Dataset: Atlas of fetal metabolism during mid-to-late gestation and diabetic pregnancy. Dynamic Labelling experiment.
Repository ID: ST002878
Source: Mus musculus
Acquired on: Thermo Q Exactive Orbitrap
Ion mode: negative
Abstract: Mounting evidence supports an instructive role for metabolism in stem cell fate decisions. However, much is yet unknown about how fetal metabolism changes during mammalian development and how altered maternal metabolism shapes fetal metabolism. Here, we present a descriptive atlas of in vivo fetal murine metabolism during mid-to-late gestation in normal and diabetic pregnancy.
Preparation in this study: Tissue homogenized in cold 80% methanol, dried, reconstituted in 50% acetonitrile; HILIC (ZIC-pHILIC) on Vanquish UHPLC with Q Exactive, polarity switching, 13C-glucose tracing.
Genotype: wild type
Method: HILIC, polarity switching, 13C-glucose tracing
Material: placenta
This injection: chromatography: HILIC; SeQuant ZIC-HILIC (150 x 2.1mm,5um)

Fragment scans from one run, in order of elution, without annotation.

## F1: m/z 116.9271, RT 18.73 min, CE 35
| m/z | rel. int. |
|---|---|
| 60.9916 | 1 |
| 73.0280 | 3 |
| 90.0082 | 1 |
| 99.9244 | 22 |
| 116.9271 | 100 |

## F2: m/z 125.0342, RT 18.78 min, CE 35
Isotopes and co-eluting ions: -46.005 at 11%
| m/z | rel. int. |
|---|---|
| 65.9972 | 28 |
| 67.0288 | 27 |
| 83.0236 | 20 |
| 125.0343 | 100 |

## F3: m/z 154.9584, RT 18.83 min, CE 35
| m/z | rel. int. |
|---|---|
| 76.9687 | 1 |
| 80.9639 | 1 |
| 136.9477 | 2 |
| 154.9583 | 100 |

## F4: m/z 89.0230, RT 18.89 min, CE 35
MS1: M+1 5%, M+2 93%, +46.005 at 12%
| m/z | rel. int. |
|---|---|
| 71.0122 | 7 |
| 75.0625 | 7 |
| 77.9182 | 6 |
| 89.0229 | 100 |

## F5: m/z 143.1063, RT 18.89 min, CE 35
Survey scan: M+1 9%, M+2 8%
| m/z | rel. int. |
|---|---|
| 99.0435 | 7 |
| 101.0708 | 5 |
| 120.8935 | 4 |
| 125.0592 | 5 |
| 143.1063 | 100 |

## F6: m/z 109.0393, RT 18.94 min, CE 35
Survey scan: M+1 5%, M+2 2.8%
| m/z | rel. int. |
|---|---|
| 67.0286 | 28 |
| 67.9807 | 20 |
| 68.0127 | 100 |
| 83.0487 | 29 |

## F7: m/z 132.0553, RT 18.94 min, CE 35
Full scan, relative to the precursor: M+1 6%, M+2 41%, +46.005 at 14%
| m/z | rel. int. |
|---|---|
| 65.0130 | 51 |
| 71.0125 | 20 |
| 82.0398 | 36 |
| 91.0288 | 54 |
| 106.0396 | 70 |
| 115.0022 | 38 |
| 115.9194 | 100 |

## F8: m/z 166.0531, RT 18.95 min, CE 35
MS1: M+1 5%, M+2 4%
| m/z | rel. int. |
|---|---|
| 79.9559 | 36 |
| 80.9638 | 3 |
| 166.0531 | 100 |

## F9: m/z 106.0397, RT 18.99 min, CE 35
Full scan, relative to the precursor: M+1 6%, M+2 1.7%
| m/z | rel. int. |
|---|---|
| 64.0179 | 9 |
| 65.0131 | 13 |
| 106.0396 | 100 |

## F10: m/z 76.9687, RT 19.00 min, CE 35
| m/z | rel. int. |
|---|---|
| 58.9705 | 4 |
| 59.9659 | 1 |
| 59.9839 | 2 |
| 76.9686 | 100 |

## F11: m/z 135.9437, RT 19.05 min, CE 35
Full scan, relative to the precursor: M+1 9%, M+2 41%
| m/z | rel. int. |
|---|---|
| 96.0316 | 5 |
| 106.0394 | 5 |
| 109.0394 | 5 |
| 109.9406 | 100 |
| 135.9437 | 72 |

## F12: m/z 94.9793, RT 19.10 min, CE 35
| m/z | rel. int. |
|---|---|
| 58.9706 | 3 |
| 76.9686 | 100 |
| 94.9793 | 55 |

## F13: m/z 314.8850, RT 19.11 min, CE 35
| m/z | rel. int. |
|---|---|
| 88.0353 | 3 |
| 160.1410 | 3 |
| 274.8929 | 9 |
| 296.8404 | 6 |
| 296.8742 | 95 |
| 314.8845 | 100 |

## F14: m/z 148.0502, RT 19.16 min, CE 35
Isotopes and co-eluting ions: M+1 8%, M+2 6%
| m/z | rel. int. |
|---|---|
| 65.0133 | 68 |
| 97.0483 | 69 |
| 106.0400 | 100 |
| 122.0347 | 80 |

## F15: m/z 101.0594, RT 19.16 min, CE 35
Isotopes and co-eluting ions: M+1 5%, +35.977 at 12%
| m/z | rel. int. |
|---|---|
| 53.2278 | 64 |
| 57.0331 | 98 |
| 59.7781 | 77 |
| 62.3083 | 69 |
| 67.1855 | 80 |
| 67.3718 | 79 |
| 69.1360 | 75 |
| 70.7603 | 74 |
| 73.1971 | 74 |
| 83.5103 | 100 |
| 99.0794 | 95 |

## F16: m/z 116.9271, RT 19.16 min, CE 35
| m/z | rel. int. |
|---|---|
| 73.0281 | 3 |
| 90.0083 | 1 |
| 99.9243 | 21 |
| 116.9271 | 100 |

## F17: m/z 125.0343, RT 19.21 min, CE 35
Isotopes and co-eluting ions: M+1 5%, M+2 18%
| m/z | rel. int. |
|---|---|
| 59.9403 | 12 |
| 67.0287 | 37 |
| 69.9931 | 11 |
| 123.1051 | 14 |
| 125.0340 | 100 |

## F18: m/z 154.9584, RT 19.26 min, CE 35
| m/z | rel. int. |
|---|---|
| 63.0944 | 1 |
| 76.9682 | 1 |
| 87.9413 | 1 |
| 129.0119 | 1 |
| 136.9479 | 3 |
| 136.9900 | 1 |
| 154.9583 | 100 |

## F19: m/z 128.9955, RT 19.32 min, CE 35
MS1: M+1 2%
| m/z | rel. int. |
|---|---|
| 58.9925 | 86 |
| 68.9944 | 76 |
| 83.0488 | 5 |
| 85.0283 | 8 |
| 85.0647 | 6 |
| 86.0577 | 4 |
| 125.9443 | 4 |
| 128.9956 | 100 |

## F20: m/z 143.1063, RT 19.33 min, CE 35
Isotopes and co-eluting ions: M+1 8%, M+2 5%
| m/z | rel. int. |
|---|---|
| 59.0121 | 3 |
| 73.0282 | 4 |
| 99.0439 | 7 |
| 114.9222 | 3 |
| 126.0678 | 3 |
| 143.1063 | 100 |

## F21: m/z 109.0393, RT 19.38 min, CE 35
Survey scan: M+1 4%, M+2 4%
| m/z | rel. int. |
|---|---|
| 59.9101 | 15 |
| 68.0127 | 100 |
| 78.9879 | 17 |
| 87.9015 | 19 |

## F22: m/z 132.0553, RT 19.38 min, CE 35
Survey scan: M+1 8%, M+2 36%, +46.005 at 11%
| m/z | rel. int. |
|---|---|
| 65.0018 | 15 |
| 65.0130 | 50 |
| 91.0286 | 59 |
| 92.0325 | 17 |
| 106.0397 | 77 |
| 115.0025 | 25 |
| 115.9192 | 100 |

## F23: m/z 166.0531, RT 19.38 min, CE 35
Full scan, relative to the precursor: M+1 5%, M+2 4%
| m/z | rel. int. |
|---|---|
| 79.9559 | 39 |
| 80.9639 | 3 |
| 166.0530 | 100 |

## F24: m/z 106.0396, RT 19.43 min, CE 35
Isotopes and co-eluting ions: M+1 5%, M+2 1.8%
| m/z | rel. int. |
|---|---|
| 64.0179 | 8 |
| 65.0131 | 14 |
| 79.0289 | 1 |
| 106.0396 | 100 |

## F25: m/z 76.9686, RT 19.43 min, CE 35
| m/z | rel. int. |
|---|---|
| 58.9705 | 4 |
| 59.9660 | 1 |
| 59.9839 | 2 |
| 76.9686 | 100 |

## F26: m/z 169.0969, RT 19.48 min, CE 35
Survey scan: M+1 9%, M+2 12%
| m/z | rel. int. |
|---|---|
| 68.0128 | 4 |
| 70.0616 | 3 |
| 71.0125 | 9 |
| 125.0959 | 11 |
| 169.0971 | 100 |

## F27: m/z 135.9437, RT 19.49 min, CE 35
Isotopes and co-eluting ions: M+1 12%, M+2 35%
| m/z | rel. int. |
|---|---|
| 96.0315 | 7 |
| 106.0397 | 6 |
| 109.0393 | 6 |
| 109.9406 | 100 |
| 118.0399 | 4 |
| 135.9438 | 62 |

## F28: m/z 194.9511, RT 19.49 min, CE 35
| m/z | rel. int. |
|---|---|
| 116.9272 | 14 |
| 154.9585 | 22 |
| 154.9704 | 3 |
| 176.8940 | 100 |
| 176.9263 | 8 |
| 176.9413 | 3 |
| 177.9019 | 7 |
| 194.9499 | 48 |

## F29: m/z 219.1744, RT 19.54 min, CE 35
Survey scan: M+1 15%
| m/z | rel. int. |
|---|---|
| 91.1249 | 1 |
| 219.1744 | 100 |

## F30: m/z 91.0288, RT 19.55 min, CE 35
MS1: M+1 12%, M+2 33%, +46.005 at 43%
| m/z | rel. int. |
|---|---|
| 64.0176 | 2 |
| 65.0131 | 2 |
| 74.9893 | 50 |
| 75.9608 | 6 |
| 79.0238 | 2 |
| 91.0288 | 100 |

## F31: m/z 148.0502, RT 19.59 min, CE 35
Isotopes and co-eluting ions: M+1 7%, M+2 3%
| m/z | rel. int. |
|---|---|
| 87.0111 | 36 |
| 106.0395 | 100 |
| 107.0235 | 55 |
| 122.0236 | 56 |
| 122.0343 | 59 |

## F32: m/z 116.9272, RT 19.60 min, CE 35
| m/z | rel. int. |
|---|---|
| 60.9916 | 1 |
| 73.0280 | 3 |
| 90.0084 | 1 |
| 99.9244 | 21 |
| 116.9271 | 100 |

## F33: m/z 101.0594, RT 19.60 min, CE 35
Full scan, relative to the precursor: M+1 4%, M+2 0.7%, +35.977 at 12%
| m/z | rel. int. |
|---|---|
| 56.9943 | 6 |
| 57.9753 | 1 |
| 60.9917 | 3 |
| 101.0594 | 100 |

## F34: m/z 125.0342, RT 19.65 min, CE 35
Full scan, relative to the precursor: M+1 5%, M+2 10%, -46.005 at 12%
| m/z | rel. int. |
|---|---|
| 65.9973 | 21 |
| 67.0288 | 40 |
| 125.0342 | 100 |

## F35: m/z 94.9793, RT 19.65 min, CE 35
| m/z | rel. int. |
|---|---|
| 58.9705 | 3 |
| 76.9686 | 100 |
| 94.9793 | 53 |

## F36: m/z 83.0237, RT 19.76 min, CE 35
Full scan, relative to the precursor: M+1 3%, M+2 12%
| m/z | rel. int. |
|---|---|
| 65.0130 | 2 |
| 65.9969 | 2 |
| 83.0236 | 100 |

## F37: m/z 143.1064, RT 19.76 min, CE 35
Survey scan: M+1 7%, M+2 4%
| m/z | rel. int. |
|---|---|
| 74.9378 | 4 |
| 88.0990 | 4 |
| 99.0436 | 9 |
| 101.0703 | 6 |
| 116.0238 | 6 |
| 141.0678 | 4 |
| 143.1062 | 100 |

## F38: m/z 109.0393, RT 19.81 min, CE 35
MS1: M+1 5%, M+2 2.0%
| m/z | rel. int. |
|---|---|
| 59.8971 | 17 |
| 66.9781 | 17 |
| 67.0120 | 13 |
| 68.0127 | 100 |
| 68.9531 | 15 |
| 87.9364 | 16 |
| 98.0864 | 16 |

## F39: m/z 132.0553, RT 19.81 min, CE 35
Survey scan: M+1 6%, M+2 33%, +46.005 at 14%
| m/z | rel. int. |
|---|---|
| 59.9648 | 19 |
| 65.0132 | 56 |
| 65.9971 | 21 |
| 67.0289 | 24 |
| 68.9942 | 22 |
| 91.0287 | 76 |
| 92.0321 | 29 |
| 106.0287 | 23 |
| 106.0397 | 100 |
| 115.0020 | 43 |
| 115.9192 | 81 |

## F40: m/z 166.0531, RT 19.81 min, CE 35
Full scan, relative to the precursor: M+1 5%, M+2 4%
| m/z | rel. int. |
|---|---|
| 79.9559 | 37 |
| 80.9638 | 3 |
| 166.0531 | 100 |
